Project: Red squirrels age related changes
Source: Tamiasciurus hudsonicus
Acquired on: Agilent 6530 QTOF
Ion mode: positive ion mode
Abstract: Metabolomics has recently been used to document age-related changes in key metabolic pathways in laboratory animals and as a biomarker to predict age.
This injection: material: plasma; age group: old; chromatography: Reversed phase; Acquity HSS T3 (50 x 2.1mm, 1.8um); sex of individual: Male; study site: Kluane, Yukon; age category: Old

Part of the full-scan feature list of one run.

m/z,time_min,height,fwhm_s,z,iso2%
249.110,7.65,1.3e4,6,1,-
183.102,7.66,8.9e3,6,-,-
201.112,7.66,6.7e3,6,-,-
209.119,7.66,5.7e3,7,-,-
241.106,7.67,1.6e4,6,1,-
167.071,7.67,1.6e4,5,1,-
291.098,7.67,1.3e4,10,1,-
313.081,7.67,7.4e3,10,1,-
219.123,7.67,4.7e3,5,1,-
379.212,7.72,2.8e3,6,1,-
180.102,7.73,5.3e3,6,-,-
377.146,7.75,8.5e3,5,1,-
116.030,7.75,3.2e3,156,-,-
147.057,7.80,1.0e4,6,1,-
181.086,7.80,4.1e3,6,-,-
198.128,7.85,4.5e3,4,-,-
110.010,7.86,3.6e3,149,-,-
123.526,7.86,2.8e3,6,-,-
210.110,7.87,1.6e4,5,-,-
162.092,7.87,9.0e3,6,-,-
188.129,7.87,5.7e3,5,-,-
190.086,7.87,5.5e3,6,-,-
170.118,7.88,1.1e4,5,-,-
217.108,7.88,3.8e3,7,-,-
166.086,7.89,1.0e4,6,-,-
120.081,7.89,4.2e3,5,-,-
199.097,7.90,1.7e4,6,1,5
211.130,7.90,1.0e4,6,-,-
76.040,7.90,3.4e3,6,-,-
174.112,7.90,8.6e3,5,1,-
196.095,7.90,5.4e3,5,-,-
241.103,7.91,2.8e3,11,-,-
167.014,7.94,3.0e3,93,-,-
142.961,7.97,2.8e3,3,-,-
314.118,8.00,8.0e3,6,-,-
110.003,8.00,3.2e3,6,-,-
188.533,8.00,4.6e3,6,-,-
182.978,8.00,4.3e3,4,-,-
118.080,8.01,3.6e3,6,-,-
367.131,8.02,3.2e3,5,-,-
208.091,8.03,6.1e3,5,-,-
97.963,8.03,3.1e3,5,-,-
289.157,8.04,3.8e3,5,-,-
172.971,8.05,7.5e3,5,-,-
116.023,8.05,3.1e3,5,-,-
371.225,8.06,1.6e4,4,1,4
205.092,8.07,5.1e3,4,-,-
143.031,8.10,4.5e3,7,-,-
172.130,8.10,4.0e3,5,-,-
367.139,8.10,3.6e3,6,-,-
128.106,8.10,3.1e3,7,-,-
229.098,8.10,5.3e3,5,-,-
172.133,8.10,3.6e3,5,-,-
267.159,8.11,8.7e3,3,-,-
515.191,8.11,4.8e3,4,1,-
201.103,8.11,3.4e3,7,1,-
194.116,8.12,3.9e3,9,-,-
195.113,8.15,1.3e4,5,1,-
289.163,8.17,6.9e3,6,1,-
158.004,8.17,3.9e3,37,-,-
187.133,8.20,4.7e3,4,1,-
390.249,8.20,2.8e3,5,-,-
227.126,8.21,5.0e3,4,1,-
253.099,8.30,3.1e3,6,-,-
261.132,8.33,3.7e3,6,-,-
185.115,8.35,3.4e3,5,-,-
283.120,8.37,7.1e3,6,1,-
211.131,8.38,3.0e3,6,-,-
413.179,8.39,7.2e3,4,1,-
225.111,8.39,4.8e3,6,-,-
594.240,8.40,1.1e4,4,1,11
308.085,8.40,6.3e3,5,2,-
427.160,8.40,5.0e3,5,-,-
615.164,8.40,3.2e3,4,1,-
204.123,8.40,4.1e3,7,-,-
127.037,8.40,3.9e3,6,-,-
307.105,8.40,2.8e3,4,-,-
226.106,8.41,4.4e3,10,-,-
559.181,8.43,4.6e3,5,1,-
331.135,8.45,6.4e3,6,1,-
239.094,8.45,4.8e3,5,-,-
270.042,8.45,3.8e3,5,-,-
175.097,8.45,1.1e4,6,1,-
171.101,8.45,7.4e3,5,-,-
127.539,8.45,5.6e3,5,-,-
213.046,8.45,4.2e3,6,-,-
192.123,8.45,3.2e3,6,-,-
387.134,8.45,2.9e3,4,1,-
129.091,8.45,2.8e3,6,-,-
83.086,8.46,6.2e3,6,1,-
111.081,8.46,5.1e3,5,1,-
199.095,8.46,3.0e3,9,-,-
267.157,8.48,1.1e4,5,1,-
212.031,8.48,3.0e3,10,-,-
209.152,8.48,2.9e3,4,-,-
167.142,8.51,4.7e3,5,1,-
269.172,8.52,1.3e4,5,1,-
439.158,8.53,6.3e3,5,1,-
610.798,8.55,1.3e4,4,2,-
251.125,8.55,5.0e3,6,1,-
